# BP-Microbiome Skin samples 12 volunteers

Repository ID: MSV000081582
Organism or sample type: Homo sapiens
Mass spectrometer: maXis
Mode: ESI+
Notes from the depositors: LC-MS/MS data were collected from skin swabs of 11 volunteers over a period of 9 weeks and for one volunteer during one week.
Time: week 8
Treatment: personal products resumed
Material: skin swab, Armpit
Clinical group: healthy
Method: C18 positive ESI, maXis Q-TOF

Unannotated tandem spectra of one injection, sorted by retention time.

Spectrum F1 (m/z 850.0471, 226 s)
850.0417:20 848.1135:19 820.1937:22 812.2935:18 809.1804:20 809.0204:20 808.0901:19 807.9962:100 806.5417:20 758.3422:18 754.7443:22 695.9803:18 675.9823:25 658.9266:22 625.2353:19 577.0759:18 559.2960:23 483.0410:18 432.1751:18 420.1309:20 393.1559:20 335.9147:22 284.8362:24 284.1187:21 219.0962:21 197.0833:22 193.1210:18 160.0444:19

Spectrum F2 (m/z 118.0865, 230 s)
118.0868:100 84.2676:1

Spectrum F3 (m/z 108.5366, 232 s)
98.5135:100 98.0113:50 97.7733:11 96.7558:5 90.9500:33

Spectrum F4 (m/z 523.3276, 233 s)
523.3268:47 519.3326:59 517.3366:58 510.0018:46 506.6537:44 502.2959:41 489.3442:43 486.3366:58 465.1438:50 463.1737:41 361.7366:59 351.2722:62 339.0114:47 305.1623:55 293.0541:50 287.1896:48 282.2520:63 265.1685:70 243.1507:47 225.0356:41 181.0535:51 178.1142:46 177.1075:50 174.0650:43 173.0593:48 154.0384:51 140.0959:75 133.0864:100

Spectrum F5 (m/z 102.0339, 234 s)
99.5313:55 90.5239:48 88.0202:100 79.0196:47

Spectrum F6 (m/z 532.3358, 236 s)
530.2753:66 498.2671:94 489.0009:60 475.1736:58 472.4778:69 471.1549:95 458.9177:56 416.2442:56 400.2269:65 397.2500:79 395.9908:100 353.1074:68 346.2194:60 325.1339:63 296.1622:98 282.0114:69 253.1521:61 238.8824:79 226.1163:97 222.8846:73 222.1373:69 191.9871:74 177.1127:56 164.9195:76 137.0583:84 133.0869:60 111.0807:61 89.0565:85

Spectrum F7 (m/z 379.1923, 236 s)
379.1910:100 377.1801:31 361.3205:40 335.0478:35 327.2018:38 322.1620:34 320.1847:33 319.0972:29 307.1865:38 298.2184:38 281.2343:40 279.2041:41 268.0702:31 261.1116:58 251.0847:42 250.0903:30 202.1046:41 187.1399:40 186.0944:50 183.1018:42 176.0612:43 175.1419:29 166.9425:41 161.1300:36 152.0929:39 135.1104:43 115.0780:32 95.0833:53

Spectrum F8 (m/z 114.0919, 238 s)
114.1714:19 114.0912:100 114.0546:42

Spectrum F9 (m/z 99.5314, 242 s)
98.0212:38 97.0298:100 96.0083:38 88.0236:69

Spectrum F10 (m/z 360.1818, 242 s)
358.2665:32 341.2332:25 331.2057:25 325.2023:30 324.0807:25 323.1764:25 320.9823:35 315.1702:28 315.0550:23 283.2716:32 280.1951:12 263.1975:31 250.9400:39 249.9647:29 209.1312:23 199.9767:27 164.0740:40 164.0426:34 163.0773:100 153.0924:27 151.0699:27 128.0805:36 105.0328:58

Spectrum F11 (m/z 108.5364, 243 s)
98.5110:100 97.5160:50 96.0083:40 91.6414:31 90.9481:27 85.3018:5

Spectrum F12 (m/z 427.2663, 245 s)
427.2645:100 425.2871:30 425.2520:15 413.2366:15 400.2790:27 391.2015:15 371.1549:14 353.0144:25 343.1123:22 311.2207:17 288.9204:14 275.1634:19 239.1715:20 224.1271:18 220.9362:12 215.1390:15 213.1376:22 205.0860:19 203.0697:25 187.0748:15 148.0796:18 140.0630:17 133.9070:14 125.0613:21 118.0852:15 114.0886:23 96.0473:19 87.0457:25

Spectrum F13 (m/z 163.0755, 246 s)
163.0774:100 145.1023:38 131.1380:5 105.0339:48

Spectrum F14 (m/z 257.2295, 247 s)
241.9371:71 241.1431:70 240.9147:49 240.1285:64 239.1500:56 239.0946:32 220.1361:100 212.2011:52 202.1670:46 187.1727:52 183.1557:39 164.1572:76 163.1476:49 163.0707:40 161.1313:66 147.1159:88 135.1197:88 121.0829:56 109.1013:48 105.0349:45 99.0809:69

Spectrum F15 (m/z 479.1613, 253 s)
479.1590:71 476.2754:35 461.1505:69 452.9331:51 444.1591:38 443.1751:40 443.1358:44 426.1872:43 421.2563:44 393.2269:37 366.0103:47 358.8237:39 343.1270:36 282.0517:33 275.1436:41 273.1325:43 272.2133:66 270.2032:36 266.1243:38 244.1530:33 227.1700:34 196.0688:34 164.9196:100 149.0245:38 147.0484:35 145.0999:35 142.9385:34 137.0189:54

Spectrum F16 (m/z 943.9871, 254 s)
943.9842:100 935.2300:43 929.4393:40 925.2925:40 893.7825:45 877.2839:37 771.4109:35 758.2441:42 689.1484:39 677.7049:45 676.1171:43 511.1609:40 458.2329:39 451.4791:50 385.1328:38 384.7701:42 377.0995:38 367.1142:40 363.1636:34 355.2216:41 298.1090:54 279.1813:37 265.0909:42 243.1354:42 240.0886:35 209.0820:50 191.0987:39 165.0806:37

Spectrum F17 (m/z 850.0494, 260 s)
850.0502:42 808.9969:27 808.0518:17 807.9920:100 737.3588:16 716.9675:18 693.2721:16 656.9893:17 655.9897:26 647.2628:20 632.9490:19 583.9623:15 543.2407:21 441.1939:18 404.9101:16 401.0870:20 399.2021:19 383.1146:18 367.1104:15 327.9867:17 307.1695:19 307.0789:18 290.0977:25 219.1317:16 207.0780:20 194.0920:22 185.0872:22 107.0842:21

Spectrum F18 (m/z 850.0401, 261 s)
850.0318:51 809.9868:33 808.9852:33 807.9932:100 773.8198:52 702.2670:37 700.4191:37 694.2928:33 655.9703:29 575.1993:30 567.1985:40 506.3138:30 472.7765:29 453.1532:31 451.9521:29 431.9521:31 393.9684:35 389.1183:33 387.0467:31 326.0740:31 304.9158:32 277.0925:29 269.1391:33 259.0984:35 244.0009:36 224.9075:29 208.0717:38 207.0607:29

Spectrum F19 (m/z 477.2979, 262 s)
477.2960:100 463.1693:16 460.2854:22 459.2802:27 445.1493:28 442.2631:22 374.3249:18 309.2038:17 300.2578:17 299.2616:24 297.2273:18 279.2342:17 263.2426:17 245.2223:28 244.2026:16 189.1578:16 185.1195:18 179.1407:36 179.0469:40 163.0231:15 162.0217:41 157.1179:22 155.1085:27 144.9346:17 144.0095:16 137.1329:16 125.0968:16 116.0179:19

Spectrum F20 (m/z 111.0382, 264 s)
100.0353:61 99.5306:100 98.5058:59 90.5318:44 88.0240:40

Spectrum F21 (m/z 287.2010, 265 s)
278.0696:27 271.2009:42 270.1902:41 269.2516:46 269.1891:37 263.0428:38 251.1605:38 227.9167:37 222.2235:44 220.9303:47 187.1211:38 187.0286:30 184.0905:43 179.1425:43 174.0992:33 173.0985:49 159.0877:46 147.1135:48 147.0918:47 137.1306:37 135.1189:85 135.0805:29 133.1054:37 133.0641:40 131.1039:31 121.0643:44 107.0842:52 90.9763:100

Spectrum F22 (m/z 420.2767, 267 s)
420.2766:100 418.2711:56 418.0353:30 405.2621:30 402.2705:42 385.2342:30 382.2590:30 375.2180:31 363.2014:31 304.9333:40 304.7945:42 298.2394:35 284.0183:37 280.2918:32 280.2385:31 279.2312:52 263.2400:31 237.1927:42 219.2141:35 214.1168:30 209.0766:31 173.1458:30 163.1426:34 147.1150:52 115.8771:30 112.0888:34 111.1206:34 99.0770:33

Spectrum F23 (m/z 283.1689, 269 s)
283.1722:72 271.1125:17 267.1989:11 265.1815:13 251.0030:13 239.2761:6 216.9154:11 203.1490:17 194.9042:15 189.1335:13 179.1026:9 174.0992:19 163.1476:17 149.1289:17 147.0846:13 133.0641:15 108.0524:18 107.0480:100

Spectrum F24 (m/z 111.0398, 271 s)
109.0370:25 97.0309:100 97.0102:78 96.0083:86 95.0291:86 79.0161:80

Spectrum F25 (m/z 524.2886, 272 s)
521.3508:37 521.3130:64 507.4822:34 498.4984:49 487.2623:44 487.0912:48 475.3043:44 427.2099:52 365.1210:40 348.9922:69 319.0515:38 301.0888:40 294.2090:48 276.9834:48 267.1307:100 255.1332:38 238.0600:56 195.1375:50 179.0468:41 173.1327:37 167.0737:35 163.1096:43 153.0015:39 145.0569:40 127.0881:43 117.0678:41 107.9644:45 102.0694:50

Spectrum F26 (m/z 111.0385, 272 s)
100.0271:37 99.0098:71 97.0277:82 88.0203:48 87.0054:85 79.0162:100 78.0016:72

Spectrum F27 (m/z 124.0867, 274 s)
124.0839:79 109.0433:60 100.0291:100 91.0222:93

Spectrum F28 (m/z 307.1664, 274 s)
305.2008:55 287.9416:26 273.8889:50 267.0788:63 249.1391:82 243.9576:55 238.0785:65 173.1275:100 171.0985:54 165.0934:72 153.0926:99 150.0943:74 146.1892:8 142.9576:65 141.0884:65 111.0453:69 107.8695:26

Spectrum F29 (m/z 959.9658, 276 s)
959.9637:100 920.1476:22 916.7498:24 875.2360:40 814.2441:47 799.0847:44 785.2147:22 777.9842:24 767.3470:34 744.1978:22 723.1660:33 671.0094:30 657.1829:24 570.9641:31 560.9382:27 545.1095:42 536.2806:31 533.3292:39 471.0665:23 428.1842:24 427.0989:22 388.0173:33 386.0579:27 378.9431:39 364.9881:27 331.1227:41 304.2602:23 107.9665:40

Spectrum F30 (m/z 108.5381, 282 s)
99.5287:34 98.5122:100 98.0114:49 97.9209:13 88.0222:58

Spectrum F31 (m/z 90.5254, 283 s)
88.5243:61 88.0222:100 79.0162:23

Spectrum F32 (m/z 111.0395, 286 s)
99.9476:65 99.0117:87 98.8654:23 95.9441:45 93.0666:62 87.0055:61 79.0168:100

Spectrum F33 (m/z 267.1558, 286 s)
267.1597:100 233.1868:28 233.1473:26 226.9723:34 223.0273:22 222.1642:40 221.2229:13 209.1140:19 192.1057:28 164.0757:24 95.0834:22

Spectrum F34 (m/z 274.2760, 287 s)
274.2770:100 272.2002:31 257.8838:33 257.1628:22 256.2169:33 230.2423:28 229.1938:22 209.1024:43 136.0757:39 98.9840:34 96.0804:16 83.0240:20

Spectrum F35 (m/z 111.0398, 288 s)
108.0222:43 106.0314:54 100.0291:54 99.0137:44 97.0291:100 88.0202:53 87.0086:44

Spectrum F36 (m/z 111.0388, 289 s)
99.0117:100 88.0240:64

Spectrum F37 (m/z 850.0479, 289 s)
850.0474:27 847.5808:27 831.4934:26 826.4738:25 812.3501:25 807.9927:100 791.4655:30 783.4882:38 764.9970:28 733.0946:25 686.8797:28 655.9854:26 635.9529:23 575.1562:34 573.0795:27 571.1395:27 549.2524:36 521.1961:32 458.7732:23 439.1833:25 425.3339:25 412.9133:25 337.9398:27 332.1977:35 280.1053:34 261.1150:23 202.1076:30 192.9828:28

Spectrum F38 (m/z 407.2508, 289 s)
407.2514:100 405.2604:47 355.2776:33 354.6971:28 353.2039:42 346.9154:32 320.1849:32 313.1735:35 283.9578:29 281.1809:30 277.1950:58 277.0792:35 269.0672:44 261.0604:28 235.1762:44 233.0774:32 221.1490:40 191.0683:32 187.1156:45 179.0706:35 166.1012:41 143.1072:32 140.0559:43 139.0496:75 127.1350:57 125.0968:41 121.0588:49 116.0226:39

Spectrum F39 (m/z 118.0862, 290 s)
118.0863:100

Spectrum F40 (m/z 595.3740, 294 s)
595.3811:36 593.3673:30 593.3289:42 554.1741:31 541.3518:30 535.2406:42 505.2766:33 438.9669:31 438.2591:31 404.2862:34 401.2063:41 395.2519:36 376.8987:28 366.2652:33 333.1297:29 327.1910:100 312.2597:30 311.2558:28 309.9560:39 309.1873:83 304.7979:36 287.1964:39 262.9461:57 209.0737:36 205.1202:36 192.9277:37 150.0479:38 147.1159:36

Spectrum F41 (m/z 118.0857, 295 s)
118.0870:100 117.9707:13

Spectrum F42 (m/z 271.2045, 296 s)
256.1437:25 254.2415:49 254.0324:12 253.1939:100 253.1586:34 241.8443:62 237.1711:31 233.1927:39 223.1370:44 223.0153:33 211.1541:46 197.1339:46 190.1270:26 189.1250:32 183.1180:35 177.1630:60 151.1090:60 148.1182:39 147.1207:43 121.1048:63 119.0874:70 117.0720:74 107.0883:58 83.0838:65

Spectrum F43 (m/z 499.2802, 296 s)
499.2849:100 497.5533:45 497.2961:34 483.3163:46 482.2636:34 464.2866:33 461.2675:34 446.1681:71 442.7943:29 430.8412:39 401.2141:42 396.2601:37 385.1559:36 360.2371:44 324.1670:44 321.2494:30 303.2379:32 299.2253:37 293.0336:26 266.1405:51 241.1955:50 225.1698:35 207.1408:28 202.8799:27 187.0721:27 175.1472:50 172.1244:27 161.1301:79

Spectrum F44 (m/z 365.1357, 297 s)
365.1303:100 363.2278:26 360.1994:10 340.1873:26 293.1425:42 282.1117:28 255.2061:36 241.1956:21 236.9171:32 107.0883:38

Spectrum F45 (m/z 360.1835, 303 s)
358.2402:29 348.0717:26 346.9710:24 341.1744:25 309.1934:14 293.0609:30 292.2617:27 283.1645:36 249.2141:6 219.1521:30 193.1182:27 174.9658:35 166.2088:22 163.0745:40 155.0739:12 109.0661:48 105.0323:100 89.0622:36

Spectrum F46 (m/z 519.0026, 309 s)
519.0021:36 517.3187:45 517.1831:37 508.4946:33 507.4988:100 505.2677:31 502.2961:32 498.5073:54 494.1052:33 483.2684:34 419.1211:41 405.2061:36 404.4781:73 363.2166:37 344.8784:46 335.2192:31 305.1728:59 292.1938:46 290.8904:54 259.2105:46 239.1408:41 236.9601:51 223.1045:38 205.1600:61 183.1074:58 176.0245:52 139.0790:58 132.9884:52

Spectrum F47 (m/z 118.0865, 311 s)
118.0863:100 118.0376:35 117.5630:13 117.1882:10 116.9774:20

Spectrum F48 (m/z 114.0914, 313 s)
114.0931:100 96.0434:45 82.8900:24

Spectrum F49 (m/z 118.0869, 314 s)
118.0873:100 100.9997:22

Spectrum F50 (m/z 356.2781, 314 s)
356.2737:100 354.2705:33 348.1645:45 319.2218:39 313.8953:38 309.1690:32 304.9263:26 298.2050:30 288.9306:22 276.1767:70 266.9812:55 263.1460:49 228.8630:46 217.1439:34 213.1927:33 213.1434:40 195.1763:50 167.0660:37 166.0961:53 131.0856:47 117.0570:5 95.0795:41

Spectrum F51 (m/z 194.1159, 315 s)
194.1135:100 151.8847:43 151.0944:50 138.8985:32 136.0711:41 121.0610:29 97.0689:35 89.0584:53
